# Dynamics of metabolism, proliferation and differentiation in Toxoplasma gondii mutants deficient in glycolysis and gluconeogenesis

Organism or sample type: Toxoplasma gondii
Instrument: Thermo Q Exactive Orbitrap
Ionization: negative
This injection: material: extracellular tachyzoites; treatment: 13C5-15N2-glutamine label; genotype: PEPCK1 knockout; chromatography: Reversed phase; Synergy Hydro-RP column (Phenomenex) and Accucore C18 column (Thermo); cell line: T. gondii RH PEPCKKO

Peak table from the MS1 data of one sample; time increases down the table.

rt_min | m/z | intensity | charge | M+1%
17.39 | 156.894 | 1.8e5 | - | -
17.39 | 187.841 | 1.7e5 | - | -
17.39 | 178.814 | 1.3e5 | - | -
17.39 | 500.176 | 1.2e5 | - | -
17.39 | 424.912 | 1.1e5 | - | -
17.39 | 176.816 | 1.1e5 | - | -
17.39 | 181.852 | 1.1e5 | - | -
17.39 | 126.889 | 9.1e4 | - | -
17.39 | 125.872 | 8.4e4 | - | -
17.39 | 191.854 | 7.3e4 | - | -
17.39 | 253.772 | 1.6e5 | - | -
17.39 | 280.905 | 1.2e5 | - | -
17.39 | 221.842 | 1.2e5 | - | -
17.39 | 167.888 | 1.0e5 | - | -
17.39 | 161.849 | 7.8e4 | - | -
17.39 | 184.895 | 7.6e4 | - | -
17.39 | 114.987 | 6.1e4 | - | -
17.40 | 124.893 | 2.2e5 | - | -
17.40 | 157.862 | 1.8e5 | - | -
17.40 | 290.934 | 1.3e5 | - | -
17.40 | 227.904 | 8.1e4 | - | -
17.40 | 514.820 | 7.5e4 | - | -
17.40 | 120.954 | 6.4e4 | - | -
17.40 | 219.984 | 6.1e4 | - | -
17.40 | 278.907 | 2.8e5 | - | -
17.40 | 179.902 | 2.5e5 | - | -
17.40 | 146.922 | 2.0e5 | - | -
17.40 | 159.859 | 1.0e5 | - | -
17.40 | 289.129 | 9.9e4 | - | -
17.40 | 232.952 | 8.1e4 | - | -
17.40 | 238.858 | 8.1e4 | - | -
17.41 | 306.909 | 1.8e5 | - | -
17.41 | 195.873 | 8.9e4 | - | -
17.41 | 234.761 | 8.2e4 | - | -
17.41 | 437.285 | 7.6e4 | - | -
17.41 | 178.822 | 7.5e4 | - | -
17.41 | 554.869 | 6.1e4 | - | -
17.42 | 154.897 | 2.6e5 | - | -
17.42 | 305.910 | 7.1e4 | - | -
17.42 | 193.876 | 2.7e5 | - | -
17.42 | 262.912 | 9.1e4 | - | -
17.42 | 232.931 | 6.2e4 | - | -
17.42 | 306.772 | 6.2e4 | - | -
17.42 | 319.889 | 2.7e5 | - | -
17.42 | 148.918 | 9.7e4 | - | -
17.42 | 346.895 | 9.0e4 | - | -
17.42 | 136.982 | 7.6e4 | - | -
17.43 | 204.956 | 2.8e5 | - | -
17.43 | 469.238 | 1.9e5 | - | -
17.43 | 441.127 | 1.7e5 | - | -
17.43 | 392.869 | 1.1e5 | - | -
17.43 | 139.002 | 9.7e4 | - | -
17.43 | 361.890 | 8.9e4 | - | -
17.43 | 476.859 | 8.0e4 | - | -
17.43 | 467.243 | 7.0e4 | - | -
17.43 | 181.916 | 6.5e4 | - | -
17.43 | 165.930 | 6.4e4 | - | -
17.43 | 463.284 | 2.7e5 | - | -
17.43 | 308.906 | 1.5e5 | - | -
17.43 | 458.862 | 1.3e5 | - | -
17.43 | 455.143 | 9.3e4 | - | -
17.43 | 588.820 | 8.0e4 | - | -
17.44 | 191.945 | 3.1e5 | - | -
17.44 | 289.937 | 1.3e5 | - | -
17.44 | 146.907 | 1.1e5 | - | -
17.44 | 418.895 | 1.5e5 | - | -
17.44 | 458.787 | 9.2e4 | - | -
17.44 | 330.827 | 7.6e4 | - | -
17.44 | 191.034 | 7.2e4 | - | -
17.45 | 145.941 | 3.0e5 | - | -
17.45 | 194.923 | 2.6e5 | - | -
17.45 | 122.893 | 1.9e5 | - | -
17.45 | 314.854 | 1.4e5 | - | -
17.45 | 328.829 | 1.3e5 | - | -
17.45 | 280.939 | 1.1e5 | - | -
17.45 | 406.847 | 1.1e5 | - | -
17.45 | 321.904 | 9.5e4 | - | -
17.45 | 165.835 | 8.7e4 | - | -
17.45 | 221.902 | 8.5e4 | - | -
17.45 | 177.018 | 8.1e4 | - | -
17.45 | 272.908 | 7.9e4 | - | -
17.45 | 148.938 | 7.7e4 | - | -
17.45 | 231.955 | 7.2e4 | - | -
17.45 | 388.841 | 6.7e4 | - | -
17.45 | 195.836 | 2.9e5 | - | -
17.45 | 390.874 | 2.6e5 | - | -
17.45 | 520.832 | 1.7e5 | - | -
17.45 | 203.867 | 1.3e5 | - | -
17.45 | 201.871 | 1.2e5 | - | -
17.45 | 325.833 | 1.2e5 | - | -
17.45 | 340.854 | 1.1e5 | - | -
17.45 | 158.927 | 9.3e4 | - | -
17.45 | 127.880 | 9.1e4 | - | -
17.45 | 213.966 | 8.1e4 | - | -
17.45 | 157.880 | 8.0e4 | - | -
17.46 | 324.882 | 2.5e5 | - | -
17.46 | 154.932 | 2.3e5 | - | -
17.46 | 113.023 | 1.8e5 | - | -
17.46 | 309.861 | 1.4e5 | - | -
17.46 | 510.802 | 1.3e5 | - | -
17.46 | 354.891 | 7.3e4 | - | -
17.46 | 219.984 | 7.1e4 | - | -
17.46 | 356.924 | 2.3e5 | - | -
17.46 | 197.889 | 1.9e5 | - | -
17.46 | 335.862 | 1.7e5 | - | -
17.46 | 197.835 | 1.7e5 | - | -
17.46 | 199.849 | 9.9e4 | - | -
17.46 | 141.911 | 8.3e4 | - | -
17.46 | 302.899 | 7.9e4 | - | -
17.46 | 139.869 | 6.6e4 | - | -
17.46 | 654.807 | 6.2e4 | - | -
17.46 | 197.851 | 2.2e5 | - | -
17.46 | 328.880 | 1.9e5 | - | -
17.46 | 316.763 | 1.8e5 | - | -
17.46 | 175.827 | 1.3e5 | - | -
17.46 | 118.965 | 1.2e5 | - | -
17.46 | 149.886 | 1.1e5 | - | -
17.46 | 387.877 | 1.0e5 | - | -
17.46 | 464.287 | 1.0e5 | - | -
17.46 | 306.919 | 1.0e5 | - | -
17.46 | 257.768 | 9.9e4 | - | -
17.46 | 554.870 | 9.1e4 | - | -
17.46 | 509.114 | 6.4e4 | - | -
17.47 | 174.864 | 1.9e5 | - | -
17.47 | 296.883 | 1.8e5 | - | -
17.47 | 128.974 | 1.5e5 | - | -
17.47 | 189.007 | 1.4e5 | - | -
17.47 | 207.918 | 1.2e5 | - | -
17.47 | 536.805 | 1.2e5 | - | -
17.47 | 457.099 | 8.9e4 | - | -
17.47 | 195.854 | 2.0e5 | - | -
17.47 | 508.876 | 1.6e5 | - | -
17.47 | 330.877 | 1.4e5 | - | -
17.47 | 486.882 | 1.1e5 | - | -
17.47 | 337.862 | 1.0e5 | - | -
17.48 | 322.761 | 9.0e4 | - | -
17.48 | 412.895 | 7.9e4 | - | -
17.48 | 580.803 | 6.4e4 | - | -
17.48 | 338.859 | 3.1e5 | - | -
17.48 | 281.954 | 7.9e4 | - | -
17.48 | 199.886 | 7.4e4 | - | -
17.49 | 305.918 | 1.7e5 | - | -
17.49 | 137.872 | 9.8e4 | - | -
17.49 | 187.928 | 9.7e4 | - | -
17.49 | 638.834 | 8.3e4 | - | -
17.49 | 388.840 | 7.3e4 | - | -
17.49 | 146.045 | 6.9e4 | - | -
17.49 | 452.845 | 1.5e5 | - | -
17.49 | 200.919 | 1.5e5 | - | -
17.49 | 190.890 | 1.3e5 | - | -
17.49 | 442.814 | 1.3e5 | - | -
17.49 | 424.842 | 9.9e4 | - | -
17.49 | 396.868 | 9.4e4 | - | -
17.49 | 564.830 | 8.3e4 | - | -
17.49 | 185.045 | 7.2e4 | - | -
17.50 | 468.817 | 1.7e5 | - | -
17.50 | 380.843 | 1.7e5 | - | -
17.50 | 188.893 | 1.6e5 | - | -
17.50 | 492.831 | 1.2e5 | - | -
17.50 | 318.852 | 1.1e5 | - | -
17.50 | 202.960 | 8.8e4 | - | -
17.50 | 344.852 | 7.8e4 | - | -
17.50 | 465.820 | 7.3e4 | - | -
17.50 | 298.797 | 7.1e4 | - | -
17.50 | 454.840 | 6.8e4 | - | -
17.50 | 123.901 | 3.3e5 | - | -
17.50 | 176.959 | 2.3e5 | - | -
17.50 | 440.815 | 2.2e5 | - | -
17.50 | 176.951 | 1.5e5 | - | -
17.50 | 125.899 | 1.3e5 | - | -
17.50 | 134.047 | 1.1e5 | - | -
17.50 | 326.792 | 1.0e5 | - | -
17.50 | 638.762 | 8.3e4 | - | -
17.50 | 382.841 | 7.7e4 | - | -
17.50 | 570.775 | 7.5e4 | - | -
17.50 | 105.935 | 7.0e4 | - | -
17.50 | 147.941 | 6.6e4 | - | -
17.50 | 376.894 | 6.6e4 | - | -
17.50 | 386.879 | 6.1e4 | - | -
17.50 | 362.873 | 2.5e5 | - | -
17.50 | 159.877 | 2.4e5 | - | -
17.50 | 175.882 | 1.3e5 | - | -
17.50 | 124.884 | 1.0e5 | - | -
17.50 | 241.108 | 7.9e4 | - | -
17.50 | 328.790 | 7.7e4 | - | -
17.50 | 241.144 | 7.6e4 | - | -
17.50 | 243.160 | 7.2e4 | - | -
17.50 | 244.985 | 7.0e4 | - | -
17.50 | 193.086 | 6.6e4 | - | -
17.51 | 217.865 | 2.5e5 | - | -
17.51 | 232.997 | 2.4e5 | - | -
17.51 | 282.936 | 2.3e5 | - | -
17.51 | 508.803 | 2.3e5 | - | -
17.51 | 326.755 | 1.9e5 | - | -
17.51 | 308.864 | 1.7e5 | - | -
17.51 | 324.758 | 1.6e5 | - | -
17.51 | 386.841 | 1.5e5 | - | -
17.51 | 130.874 | 1.4e5 | - | -
17.51 | 318.761 | 1.4e5 | - | -
17.51 | 256.937 | 1.3e5 | - | -
17.51 | 314.767 | 1.3e5 | - | -
17.51 | 173.885 | 1.2e5 | - | -
17.51 | 524.775 | 1.2e5 | - | -
17.51 | 202.918 | 1.0e5 | - | -
17.51 | 324.795 | 1.0e5 | - | -
17.51 | 130.965 | 8.8e4 | - | -
17.51 | 349.867 | 8.6e4 | - | -
17.51 | 414.890 | 7.3e4 | - | -
17.51 | 128.034 | 7.2e4 | - | -
17.51 | 622.790 | 7.2e4 | - | -
17.51 | 343.925 | 6.7e4 | - | -
17.51 | 153.899 | 6.5e4 | - | -
17.51 | 140.867 | 2.4e5 | - | -
17.51 | 136.931 | 2.1e5 | - | -
17.51 | 526.775 | 1.0e5 | - | -
17.51 | 632.817 | 9.7e4 | - | -
17.51 | 648.790 | 7.5e4 | - | -
17.51 | 578.790 | 7.1e4 | - | -
17.51 | 580.804 | 7.0e4 | - | -
17.52 | 201.149 | 6.8e4 | - | -
17.52 | 237.061 | 9.9e4 | - | -
17.53 | 182.858 | 3.1e5 | - | -
17.53 | 126.978 | 1.7e5 | - | -
17.53 | 184.857 | 1.7e5 | - | -
17.53 | 156.929 | 1.3e5 | - | -
17.53 | 364.869 | 1.1e5 | - | -
17.53 | 219.984 | 9.7e4 | - | -
17.53 | 518.832 | 2.9e5 | - | -
17.53 | 198.922 | 2.3e5 | - | -
17.53 | 318.891 | 1.9e5 | - | -
17.53 | 221.081 | 8.3e4 | - | -
17.53 | 455.143 | 7.1e4 | - | -
17.53 | 544.846 | 6.6e4 | - | -
17.54 | 184.949 | 1.0e5 | - | -
17.54 | 350.924 | 7.9e4 | - | -
17.54 | 334.824 | 7.7e4 | - | -
17.54 | 451.848 | 7.3e4 | - | -
17.54 | 138.928 | 6.8e4 | - | -
17.54 | 328.753 | 1.4e5 | - | -
17.54 | 627.405 | 7.7e4 | - | -
17.54 | 125.898 | 7.3e4 | - | -
17.54 | 246.804 | 7.1e4 | - | -
17.54 | 466.816 | 2.6e5 | - | -
17.54 | 191.927 | 9.4e4 | - | -
17.54 | 576.864 | 8.2e4 | - | -
17.55 | 502.859 | 2.9e5 | - | -
17.55 | 161.044 | 1.6e5 | - | -
17.55 | 146.900 | 1.4e5 | - | -
17.55 | 181.976 | 1.3e5 | - | -
17.55 | 300.828 | 1.1e5 | - | -
17.55 | 248.849 | 1.0e5 | - | -
17.55 | 352.854 | 8.4e4 | - | -
17.55 | 266.910 | 7.9e4 | - | -
17.55 | 602.792 | 7.3e4 | - | -
17.55 | 243.947 | 1.1e5 | - | -
17.55 | 430.943 | 6.5e4 | - | -
17.56 | 231.955 | 6.3e4 | - | -
17.56 | 570.847 | 2.2e5 | - | -
17.56 | 185.949 | 7.7e4 | - | -
17.57 | 144.903 | 1.5e5 | - | -
17.57 | 193.009 | 1.1e5 | - | -
17.57 | 232.952 | 8.8e4 | - | -
17.57 | 243.123 | 6.6e4 | - | -
17.57 | 560.819 | 8.2e4 | - | -
17.57 | 105.935 | 6.4e4 | - | -
17.58 | 136.893 | 8.2e4 | - | -
17.58 | 227.092 | 8.1e4 | - | -
17.58 | 118.003 | 7.4e4 | - | -
17.58 | 187.873 | 7.3e4 | - | -
17.58 | 168.919 | 7.2e4 | - | -
17.58 | 209.081 | 6.7e4 | - | -
17.58 | 213.966 | 6.1e4 | - | -
17.58 | 191.931 | 1.7e5 | - | -
17.58 | 134.048 | 1.2e5 | - | -
17.58 | 218.982 | 9.8e4 | - | -
17.58 | 252.903 | 8.9e4 | - | -
17.58 | 341.233 | 8.1e4 | - | -
17.58 | 332.876 | 7.8e4 | - | -
17.58 | 185.045 | 7.6e4 | - | -
17.58 | 216.087 | 7.0e4 | - | -
17.58 | 257.139 | 6.6e4 | - | -
17.58 | 256.920 | 6.6e4 | - | -
17.58 | 128.042 | 6.3e4 | - | -
17.58 | 205.071 | 6.2e4 | - | -
17.58 | 446.832 | 2.1e5 | - | -
17.58 | 586.820 | 1.9e5 | - | -
17.58 | 368.816 | 7.5e4 | - | -
17.58 | 219.984 | 7.3e4 | - | -
17.59 | 138.870 | 2.6e5 | - | -
17.59 | 456.788 | 1.2e5 | - | -
17.59 | 199.886 | 7.3e4 | - | -
17.59 | 241.108 | 6.8e4 | - | -
17.59 | 308.769 | 6.5e4 | - | -
17.59 | 161.875 | 1.6e5 | - | -
17.59 | 414.890 | 7.2e4 | - | -
17.59 | 125.899 | 7.2e4 | - | -
17.59 | 246.936 | 6.2e4 | - | -
17.60 | 654.807 | 6.7e4 | - | -
17.60 | 170.089 | 9.6e4 | - | -
17.60 | 514.820 | 9.0e4 | - | -
17.60 | 266.910 | 7.2e4 | - | -
17.60 | 476.859 | 6.4e4 | - | -
17.60 | 139.869 | 6.0e4 | - | -
17.61 | 254.941 | 1.1e5 | - | -
17.61 | 191.034 | 9.3e4 | - | -
17.61 | 578.790 | 8.3e4 | - | -
17.61 | 373.905 | 7.4e4 | - | -
17.61 | 359.871 | 7.0e4 | - | -
17.61 | 505.802 | 6.1e4 | - | -
17.61 | 300.902 | 2.6e5 | - | -
17.61 | 534.804 | 1.6e5 | - | -
17.61 | 234.911 | 1.5e5 | - | -
17.61 | 289.129 | 1.2e5 | - | -
17.61 | 144.065 | 9.1e4 | - | -
17.61 | 244.985 | 7.0e4 | - | -
17.62 | 524.849 | 1.8e5 | - | -
17.62 | 430.860 | 1.6e5 | - | -
17.62 | 576.791 | 1.2e5 | - | -
17.62 | 701.191 | 8.1e4 | - | -
17.62 | 364.869 | 8.0e4 | - | -
17.62 | 498.848 | 7.9e4 | - | -
17.62 | 376.812 | 7.7e4 | - | -
17.62 | 111.044 | 7.2e4 | - | -
17.62 | 202.964 | 7.0e4 | - | -
17.62 | 192.932 | 6.3e4 | - | -
17.62 | 225.149 | 6.3e4 | - | -
17.62 | 267.072 | 6.2e4 | - | -
17.62 | 316.801 | 1.5e5 | - | -
17.62 | 318.798 | 9.8e4 | - | -
17.62 | 153.899 | 6.1e4 | - | -
17.62 | 138.906 | 2.6e5 | - | -
17.62 | 168.874 | 1.3e5 | - | -
17.62 | 302.826 | 8.9e4 | - | -
17.62 | 147.938 | 8.4e4 | - | -
17.62 | 321.904 | 6.7e4 | - | -
17.63 | 178.948 | 3.6e5 | - | -
17.63 | 365.884 | 2.2e5 | - | -
17.63 | 179.034 | 1.0e5 | - | -
17.63 | 433.871 | 7.2e4 | - | -
17.63 | 236.929 | 6.5e4 | - | -
17.63 | 115.919 | 6.5e4 | - | -
17.63 | 382.861 | 6.4e4 | - | -
17.63 | 298.835 | 1.0e5 | - | -
17.63 | 136.982 | 8.0e4 | - | -
17.63 | 193.050 | 7.3e4 | - | -
17.63 | 462.879 | 7.1e4 | - | -
17.64 | 141.911 | 8.5e4 | - | -
17.65 | 144.942 | 1.6e5 | - | -
17.65 | 270.913 | 6.8e4 | - | -
17.66 | 117.054 | 1.4e5 | - | -
17.66 | 291.884 | 1.2e5 | - | -
17.66 | 246.852 | 7.1e4 | - | -
17.66 | 257.139 | 6.9e4 | - | -
17.66 | 284.114 | 6.5e4 | - | -
17.66 | 378.918 | 2.9e5 | - | -
17.66 | 326.830 | 2.4e5 | - | -
17.66 | 195.050 | 9.6e4 | - | -
17.66 | 275.906 | 8.3e4 | - | -
17.66 | 290.873 | 7.4e4 | - | -
17.66 | 125.060 | 7.0e4 | - | -
17.66 | 211.060 | 6.8e4 | - | -
17.67 | 112.998 | 9.1e4 | - | -
17.67 | 334.863 | 7.4e4 | - | -
17.67 | 654.806 | 7.2e4 | - | -
17.67 | 193.086 | 6.0e4 | - | -
17.68 | 448.831 | 9.4e4 | - | -
17.68 | 437.814 | 7.7e4 | - | -
17.69 | 187.873 | 7.2e4 | - | -
17.70 | 272.899 | 1.2e5 | - | -
17.70 | 306.772 | 6.3e4 | - | -
17.70 | 128.034 | 7.3e4 | - | -
17.71 | 160.068 | 6.2e4 | - | -
17.71 | 344.979 | 6.1e4 | - | -
17.72 | 125.899 | 7.3e4 | - | -
17.72 | 221.081 | 6.4e4 | - | -
17.72 | 540.821 | 7.1e4 | - | -
17.73 | 146.045 | 6.9e4 | - | -
17.73 | 219.087 | 9.7e4 | - | -
17.73 | 241.144 | 6.3e4 | - | -
17.74 | 536.805 | 6.9e4 | - | -
17.74 | 231.955 | 6.5e4 | - | -
17.74 | 173.044 | 6.3e4 | - | -
17.74 | 196.943 | 6.2e4 | - | -
17.74 | 205.935 | 6.4e4 | - | -
17.75 | 182.045 | 1.0e5 | - | -
17.75 | 420.841 | 9.9e4 | - | -
17.75 | 231.871 | 7.4e4 | - | -
17.76 | 665.215 | 7.3e4 | - | -
17.76 | 462.879 | 8.3e4 | - | -
17.77 | 125.899 | 6.9e4 | - | -
17.77 | 353.896 | 6.7e4 | - | -
17.77 | 275.113 | 6.5e4 | - | -
17.77 | 436.803 | 6.0e4 | - | -
17.77 | 241.108 | 7.7e4 | - | -
17.78 | 102.947 | 1.2e5 | - | -
17.79 | 215.009 | 1.2e5 | - | -
17.79 | 236.929 | 7.4e4 | - | -
17.79 | 472.834 | 1.6e5 | - | -
17.79 | 365.814 | 6.6e4 | - | -
17.79 | 386.860 | 6.1e4 | - | -
